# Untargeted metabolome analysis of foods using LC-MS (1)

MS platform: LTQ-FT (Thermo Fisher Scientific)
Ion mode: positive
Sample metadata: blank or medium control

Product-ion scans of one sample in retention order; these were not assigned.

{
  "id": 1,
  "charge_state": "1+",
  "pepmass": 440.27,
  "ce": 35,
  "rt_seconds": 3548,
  "x": [131.01,191.08,201.38,251.24,253.28,265.85,326.32,360.18,392.60,409.46,422.42],
  "ab": [34,13,31,65,78,100,41,41,36,70,48]
}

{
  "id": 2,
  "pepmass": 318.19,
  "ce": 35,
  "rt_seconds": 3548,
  "x": [87.02,96.68,98.82,149.43,154.95,182.92,197.18,247.05,251.40,268.27,269.46,276.96,282.95,287.30,288.36,300.96],
  "ab": [3,11,11,9,9,18,4,5,16,3,29,7,9,3,3,100]
}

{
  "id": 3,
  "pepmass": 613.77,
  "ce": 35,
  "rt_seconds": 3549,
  "x": [223.12,367.73,412.55,415.36,555.25,571.83,595.03],
  "ab": [46,75,32,80,28,34,100]
}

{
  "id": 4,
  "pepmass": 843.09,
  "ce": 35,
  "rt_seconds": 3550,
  "x": [604.69],
  "ab": [100]
}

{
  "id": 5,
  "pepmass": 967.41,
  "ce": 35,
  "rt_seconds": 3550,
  "x": [942.61],
  "ab": [100]
}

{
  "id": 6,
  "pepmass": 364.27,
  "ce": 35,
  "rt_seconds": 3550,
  "x": [101.92,133.00,153.28,274.08,276.30,279.62,323.21,328.35,333.02,346.17,347.06,347.83],
  "ab": [42,17,100,61,23,23,93,43,43,12,24,17]
}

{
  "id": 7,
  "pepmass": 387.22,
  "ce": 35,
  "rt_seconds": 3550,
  "x": [161.08,324.84,345.91,351.42,368.98],
  "ab": [19,26,69,100,32]
}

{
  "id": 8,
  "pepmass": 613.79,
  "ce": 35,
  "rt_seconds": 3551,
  "x": [204.03,220.35,316.20,415.21,427.17,461.27,555.21,556.86,595.27,597.25],
  "ab": [31,26,26,98,43,51,71,44,49,100]
}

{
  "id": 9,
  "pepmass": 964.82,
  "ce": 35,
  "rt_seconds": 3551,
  "x": [860.26,945.48],
  "ab": [100,53]
}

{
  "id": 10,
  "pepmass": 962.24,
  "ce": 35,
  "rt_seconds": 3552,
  "x": [450.55,669.35],
  "ab": [83,100]
}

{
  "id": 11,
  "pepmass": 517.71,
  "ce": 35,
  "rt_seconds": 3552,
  "x": [205.45,281.95,291.92,471.02,473.84,480.96,497.51,499.42,510.91,517.87],
  "ab": [77,33,44,100,28,25,20,78,63,41]
}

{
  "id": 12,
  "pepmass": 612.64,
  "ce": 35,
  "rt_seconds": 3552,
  "x": [497.41,529.46,536.66,539.96,559.01,594.06,594.68],
  "ab": [85,48,64,37,46,100,35]
}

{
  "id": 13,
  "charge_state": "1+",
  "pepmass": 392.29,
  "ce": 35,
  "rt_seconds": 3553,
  "x": [123.04,149.08,151.20,162.00,165.09,166.84,250.77,279.18,280.07,374.48],
  "ab": [60,100,10,86,13,7,32,25,62,30]
}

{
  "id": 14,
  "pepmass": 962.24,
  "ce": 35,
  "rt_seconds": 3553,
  "x": [474.96,943.87],
  "ab": [100,65]
}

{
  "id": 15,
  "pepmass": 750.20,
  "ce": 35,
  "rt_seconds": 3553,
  "x": [603.49,626.47],
  "ab": [100,59]
}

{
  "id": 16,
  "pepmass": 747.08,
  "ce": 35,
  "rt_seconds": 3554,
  "x": [250.37,368.23],
  "ab": [24,100]
}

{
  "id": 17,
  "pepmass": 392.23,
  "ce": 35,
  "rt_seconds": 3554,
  "x": [148.85,150.08,166.70,183.03,187.21,197.13,221.40,237.25,261.91,273.19,279.11,280.02,318.50,340.99,373.67,374.79],
  "ab": [68,100,60,26,13,42,46,13,27,25,33,36,13,7,21,36]
}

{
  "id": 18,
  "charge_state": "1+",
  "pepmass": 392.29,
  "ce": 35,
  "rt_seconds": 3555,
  "x": [135.11,149.04,149.92,168.10,183.17,206.91,261.45,267.19,269.10,276.17,280.09,290.97,296.18,320.34,338.46,343.07,356.91,374.43],
  "ab": [12,100,51,75,12,15,25,19,13,22,37,20,30,16,28,23,40,76]
}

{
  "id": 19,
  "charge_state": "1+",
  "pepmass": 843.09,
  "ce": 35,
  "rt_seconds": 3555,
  "x": [550.20,749.07,770.38],
  "ab": [100,17,10]
}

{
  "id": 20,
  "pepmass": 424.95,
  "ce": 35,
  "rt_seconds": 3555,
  "x": [122.88,192.95,223.35,243.43,255.12,267.11,269.40,295.08,317.20,324.37,330.47,350.22,365.08,366.07,371.06,407.21,409.04,415.15],
  "ab": [10,11,22,9,8,18,11,11,12,10,5,7,8,10,12,100,10,20]
}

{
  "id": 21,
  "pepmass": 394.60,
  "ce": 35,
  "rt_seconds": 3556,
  "x": [123.17,250.91,294.21,335.20,345.43,353.02,377.32],
  "ab": [49,31,51,21,34,15,100]
}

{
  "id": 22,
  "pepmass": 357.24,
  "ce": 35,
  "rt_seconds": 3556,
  "x": [127.06,133.06,163.32,173.01,217.16,230.17,263.12,279.31,300.91,311.17,315.90,321.30,339.29,340.36],
  "ab": [1,3,3,1,2,2,5,2,2,7,6,1,100,4]
}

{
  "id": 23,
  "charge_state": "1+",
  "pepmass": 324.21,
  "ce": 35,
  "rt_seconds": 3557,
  "x": [212.18,268.17],
  "ab": [3,100]
}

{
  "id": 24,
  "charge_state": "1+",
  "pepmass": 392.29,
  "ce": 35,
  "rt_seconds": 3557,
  "x": [132.81,148.91,167.05,168.12,203.23,269.32,278.96,280.26,343.33,356.29,374.64,375.46,387.12],
  "ab": [33,22,48,12,20,21,73,20,15,11,26,100,13]
}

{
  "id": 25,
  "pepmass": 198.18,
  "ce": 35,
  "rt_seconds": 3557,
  "x": [66.76,68.90,81.01,82.95,94.91,97.10,99.26,102.01,106.95,109.81,110.96,113.93,121.05,124.92,128.23,142.08,156.24,180.07],
  "ab": [59,37,30,72,100,66,34,31,61,26,82,43,29,79,80,33,43,28]
}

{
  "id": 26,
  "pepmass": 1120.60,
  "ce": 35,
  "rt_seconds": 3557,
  "x": [767.15,778.27,890.38,1092.31,1102.30],
  "ab": [12,14,41,55,100]
}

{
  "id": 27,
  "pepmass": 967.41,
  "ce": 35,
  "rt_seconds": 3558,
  "x": [572.70,803.31,935.29],
  "ab": [36,86,100]
}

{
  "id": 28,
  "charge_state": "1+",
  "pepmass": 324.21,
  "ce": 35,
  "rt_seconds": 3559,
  "x": [212.00,268.15],
  "ab": [3,100]
}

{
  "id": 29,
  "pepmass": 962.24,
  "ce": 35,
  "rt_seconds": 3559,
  "x": [773.79,884.53,895.66,925.88,932.15],
  "ab": [48,57,90,38,100]
}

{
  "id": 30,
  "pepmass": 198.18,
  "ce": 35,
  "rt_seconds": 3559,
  "x": [68.99,81.08,82.91,85.98,93.03,97.01,107.00,110.95,114.13,116.04,121.10,138.98,154.02,156.02,156.95,162.07,170.06,177.62],
  "ab": [20,12,65,13,14,88,26,100,11,13,48,12,22,25,26,13,23,18]
}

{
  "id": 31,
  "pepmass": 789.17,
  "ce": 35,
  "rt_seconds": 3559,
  "x": [457.26,770.42,771.34],
  "ab": [100,59,62]
}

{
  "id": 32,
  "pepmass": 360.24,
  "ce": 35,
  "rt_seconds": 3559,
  "x": [123.03,169.22,183.07,196.94,213.37,217.20,223.34,237.24,253.28,271.06,274.31,275.19,303.09,310.97,324.70,329.09,342.35,343.33],
  "ab": [22,23,13,14,20,13,21,33,12,43,10,25,29,16,93,12,100,16]
}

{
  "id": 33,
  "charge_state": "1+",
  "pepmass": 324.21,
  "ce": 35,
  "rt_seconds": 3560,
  "x": [212.11,237.13,268.26],
  "ab": [1,1,100]
}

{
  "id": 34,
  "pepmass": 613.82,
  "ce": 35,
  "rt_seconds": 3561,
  "x": [158.50,440.98,575.78,595.48],
  "ab": [37,58,100,91]
}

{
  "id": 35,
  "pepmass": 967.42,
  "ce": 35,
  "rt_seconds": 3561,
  "x": [893.23,900.85],
  "ab": [100,29]
}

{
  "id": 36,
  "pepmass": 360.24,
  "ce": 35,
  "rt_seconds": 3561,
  "x": [140.87,165.19,188.94,208.23,223.43,235.15,248.99,255.12,269.06,279.43,300.16,302.39,307.11,311.22,324.25,325.57,342.03,343.12],
  "ab": [21,16,24,22,40,17,22,23,26,27,17,19,20,44,27,21,100,94]
}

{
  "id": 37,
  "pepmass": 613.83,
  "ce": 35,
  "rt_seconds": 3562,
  "x": [354.30,568.09,581.99,595.38],
  "ab": [39,100,22,28]
}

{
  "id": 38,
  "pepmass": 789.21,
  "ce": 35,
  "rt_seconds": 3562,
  "x": [291.56,449.35,594.90,621.45,632.84,673.38,680.20,742.90,771.52,783.64],
  "ab": [46,24,100,95,17,66,20,54,24,67]
}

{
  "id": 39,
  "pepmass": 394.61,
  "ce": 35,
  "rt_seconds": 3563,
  "x": [115.09,256.27,359.28,375.48,376.20,377.31],
  "ab": [12,11,19,15,6,100]
}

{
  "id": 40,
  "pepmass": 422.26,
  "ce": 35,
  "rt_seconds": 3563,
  "x": [163.01,227.03,253.18,261.07,281.23,340.06,362.92,368.98,373.26,375.60,381.27,386.19,386.89,393.09,399.46,402.91,404.04,405.17],
  "ab": [13,16,23,15,22,16,21,22,100,8,11,16,11,20,10,11,68,19]
}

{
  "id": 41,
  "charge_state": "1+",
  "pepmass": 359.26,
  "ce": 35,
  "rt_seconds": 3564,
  "x": [109.07,155.03,179.05,206.95,225.09,265.43,275.27,289.08,293.19,297.11,307.31,310.76,318.93,324.81,325.53,328.91,342.28,343.00],
  "ab": [13,11,14,11,13,16,17,38,22,23,23,16,27,83,21,22,100,65]
}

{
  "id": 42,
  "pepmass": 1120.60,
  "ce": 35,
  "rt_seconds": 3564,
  "x": [391.62,457.16,580.23,1097.43],
  "ab": [44,25,85,100]
}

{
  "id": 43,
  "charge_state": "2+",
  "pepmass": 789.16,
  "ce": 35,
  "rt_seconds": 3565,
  "x": [337.17,353.20,507.37,529.25,586.32,690.04,693.71,709.40,745.77,770.69,771.48,902.37,1335.64,1559.03],
  "ab": [25,13,11,39,13,25,58,100,13,11,18,22,12,6]
}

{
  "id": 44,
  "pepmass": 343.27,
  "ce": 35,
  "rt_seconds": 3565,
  "x": [120.07,159.14,169.15,179.20,192.85,219.01,243.45,283.38,307.25,308.12,311.42,315.19,325.24,325.99,334.52],
  "ab": [3,2,3,2,3,3,1,1,6,1,2,2,100,3,5]
}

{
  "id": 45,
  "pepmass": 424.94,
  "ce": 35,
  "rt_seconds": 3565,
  "x": [165.06,267.29,269.24,283.36,284.15,307.04,331.07,365.39,383.37,389.47,407.40],
  "ab": [43,24,12,50,67,66,36,50,100,27,28]
}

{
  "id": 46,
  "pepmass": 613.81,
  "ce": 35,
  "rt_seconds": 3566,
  "x": [217.43,263.93,353.27,366.53,429.32,528.35,569.13,572.51,595.69],
  "ab": [6,11,8,12,7,20,27,11,100]
}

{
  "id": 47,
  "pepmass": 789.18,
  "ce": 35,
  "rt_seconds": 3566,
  "x": [732.77],
  "ab": [100]
}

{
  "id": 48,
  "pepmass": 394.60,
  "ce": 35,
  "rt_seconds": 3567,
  "x": [149.85,165.15,191.23,205.42,220.21,231.05,242.98,249.28,277.20,303.11,327.19,341.30,345.35,353.70,376.30,377.41],
  "ab": [31,35,29,39,9,13,20,22,37,11,19,60,17,21,51,100]
}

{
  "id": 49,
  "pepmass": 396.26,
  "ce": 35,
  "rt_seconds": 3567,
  "x": [147.09,213.81,240.20,246.51,280.40,291.24,294.29,308.75,337.06,354.85,360.14,373.09,378.08,379.21],
  "ab": [8,4,9,5,7,6,8,6,8,6,6,24,100,15]
}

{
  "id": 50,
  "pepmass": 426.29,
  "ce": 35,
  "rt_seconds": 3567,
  "x": [153.15,212.16,250.27,277.10,281.01,298.30,315.35,337.75,339.23,348.78,360.10,391.27,402.83,403.69,408.18,409.45],
  "ab": [20,14,18,32,29,74,20,35,8,7,22,100,36,31,79,26]
}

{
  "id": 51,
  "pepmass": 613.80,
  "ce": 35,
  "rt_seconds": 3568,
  "x": [209.23,325.33,352.99,377.49,387.28,415.05,512.92,525.43,535.06,553.32,595.56],
  "ab": [15,13,19,100,26,8,25,17,92,36,86]
}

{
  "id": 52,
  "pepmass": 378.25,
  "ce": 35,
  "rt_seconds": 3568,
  "x": [98.00,117.14,147.20,148.95,163.15,171.14,179.15,216.91,227.20,235.38,288.77,299.45,315.24,335.76,337.11,346.28,361.18],
  "ab": [35,19,10,19,40,29,49,26,93,51,32,94,26,64,20,39,100]
}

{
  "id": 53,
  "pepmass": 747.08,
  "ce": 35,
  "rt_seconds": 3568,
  "x": [232.82,422.86,451.34,541.21,587.42,670.16,701.18,701.81,709.14,711.49],
  "ab": [54,71,52,95,20,15,24,87,17,100]
}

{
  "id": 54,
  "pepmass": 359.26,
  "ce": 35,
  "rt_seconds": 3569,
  "x": [169.09,188.83,251.34,265.03,273.12,275.08,284.20,288.95,290.46,297.50,310.24,313.09,317.92,323.80,341.15,341.97],
  "ab": [3,5,12,2,7,2,7,2,3,8,10,11,7,5,100,10]
}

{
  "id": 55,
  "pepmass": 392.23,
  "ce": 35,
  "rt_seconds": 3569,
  "x": [138.83,147.23,149.01,150.09,166.90,168.01,171.21,227.09,229.07,260.57,275.36,280.08,292.79,329.39,343.25,357.11,374.31,375.20],
  "ab": [18,18,65,23,40,45,17,18,24,37,16,100,20,15,20,16,16,63]
}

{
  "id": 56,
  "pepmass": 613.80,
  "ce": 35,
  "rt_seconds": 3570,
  "x": [455.39,458.01,556.36,568.16],
  "ab": [26,23,46,100]
}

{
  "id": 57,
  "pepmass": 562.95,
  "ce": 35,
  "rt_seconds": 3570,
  "x": [315.19,442.58,463.18,489.84,543.09,544.93],
  "ab": [23,63,24,38,38,100]
}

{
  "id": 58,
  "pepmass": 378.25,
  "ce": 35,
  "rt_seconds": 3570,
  "x": [144.94,147.30,154.94,204.08,216.41,218.87,231.78,252.93,273.08,289.06,313.07,319.39,332.93,342.01,343.03,360.10,361.15,363.25],
  "ab": [15,18,12,14,34,14,21,19,20,51,34,13,22,42,100,26,99,12]
}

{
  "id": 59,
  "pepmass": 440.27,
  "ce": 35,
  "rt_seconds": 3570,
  "x": [138.73,184.95,195.51,212.40,239.18,310.27,347.31,351.03,422.29,423.44],
  "ab": [31,41,91,39,94,89,30,42,100,68]
}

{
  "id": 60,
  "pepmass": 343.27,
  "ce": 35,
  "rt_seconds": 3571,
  "x": [147.09,164.91,187.14,203.13,203.83,217.31,227.24,247.37,254.84,279.44,291.69,297.08,301.35,302.03,307.19,309.43,325.17,335.03],
  "ab": [3,4,2,2,4,2,2,4,5,2,2,3,2,2,6,5,100,5]
}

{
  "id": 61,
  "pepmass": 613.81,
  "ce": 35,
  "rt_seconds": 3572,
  "x": [219.42,324.07,397.42,404.39,529.56,536.28,577.36,595.19,604.76,611.88],
  "ab": [54,22,93,21,49,100,94,33,26,30]
}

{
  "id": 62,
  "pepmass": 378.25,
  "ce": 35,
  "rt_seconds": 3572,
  "x": [114.95,120.90,134.82,144.30,169.83,173.16,203.27,229.20,261.43,288.80,294.23,304.45,336.97,342.06,342.92,346.90,361.09,363.25],
  "ab": [12,36,26,15,19,11,10,12,18,64,15,10,37,22,17,31,100,22]
}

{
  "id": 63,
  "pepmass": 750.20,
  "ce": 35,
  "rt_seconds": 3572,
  "x": [344.76,645.58,674.94,721.71,731.48,750.54],
  "ab": [56,41,100,25,57,52]
}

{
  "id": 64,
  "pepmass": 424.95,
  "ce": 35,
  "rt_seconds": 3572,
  "x": [177.19,180.26,194.94,267.22,269.19,291.35,294.91,366.34,379.17,406.68,407.33],
  "ab": [10,23,41,48,15,25,34,13,62,20,100]
}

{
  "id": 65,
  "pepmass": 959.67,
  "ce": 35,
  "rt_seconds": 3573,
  "x": [613.08,923.07],
  "ab": [100,36]
}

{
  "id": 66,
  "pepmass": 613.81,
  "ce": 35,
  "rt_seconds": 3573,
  "x": [253.32,261.79,499.39,506.55,528.30,541.22,570.08,578.36,583.17,585.86,596.28,597.09],
  "ab": [17,33,25,26,30,35,45,100,13,89,32,41]
}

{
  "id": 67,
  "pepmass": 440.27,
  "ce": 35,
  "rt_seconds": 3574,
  "x": [173.04,213.23,247.23,256.97,267.06,277.17,283.34,321.48,339.17,353.33,365.47,381.41,386.64,393.44,395.08,405.06,422.32,425.78],
  "ab": [63,24,65,24,31,57,38,84,32,41,26,24,46,49,47,100,91,98]
}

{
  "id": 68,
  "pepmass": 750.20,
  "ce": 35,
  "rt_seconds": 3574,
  "x": [442.26,713.46,736.33,744.68],
  "ab": [100,21,17,63]
}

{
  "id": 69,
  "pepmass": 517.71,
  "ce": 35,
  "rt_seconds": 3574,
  "x": [197.32,203.73,208.44,255.33,257.38,307.19,359.99,390.68,420.33,459.11,471.02,475.39,476.03,476.68,481.29,499.14,500.26,517.37],
  "ab": [20,12,31,28,14,47,100,23,20,15,11,88,13,12,51,50,37,17]
}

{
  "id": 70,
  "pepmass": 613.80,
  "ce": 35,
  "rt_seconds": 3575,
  "x": [219.19,384.13,411.02,427.29,524.31,552.77,578.61,595.02],
  "ab": [100,39,28,46,33,30,29,28]
}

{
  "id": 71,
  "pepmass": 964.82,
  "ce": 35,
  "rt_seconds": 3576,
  "x": [450.03,867.72,908.92,964.86],
  "ab": [14,100,55,31]
}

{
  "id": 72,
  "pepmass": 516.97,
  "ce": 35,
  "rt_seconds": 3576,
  "x": [217.18,359.44,364.98,400.39,407.04,429.55,448.81,467.03,471.88,489.37,497.47,498.24,499.30,506.97],
  "ab": [7,7,8,6,7,4,100,10,8,30,20,32,27,28]
}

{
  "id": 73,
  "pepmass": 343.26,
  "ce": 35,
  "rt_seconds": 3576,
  "x": [122.97,144.83,149.27,178.92,210.59,214.93,225.02,243.15,269.03,294.10,307.22,315.42,325.23,326.03],
  "ab": [2,2,1,3,2,3,1,3,2,3,2,4,100,2]
}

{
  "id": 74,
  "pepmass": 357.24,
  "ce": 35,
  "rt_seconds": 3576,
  "x": [115.77,163.22,179.19,219.21,223.04,245.25,283.28,295.38,316.10,321.30,322.40,325.98,330.12,337.98,339.28,340.00,341.20,342.73],
  "ab": [2,1,3,2,3,5,2,4,2,5,2,2,2,2,100,1,1,2]
}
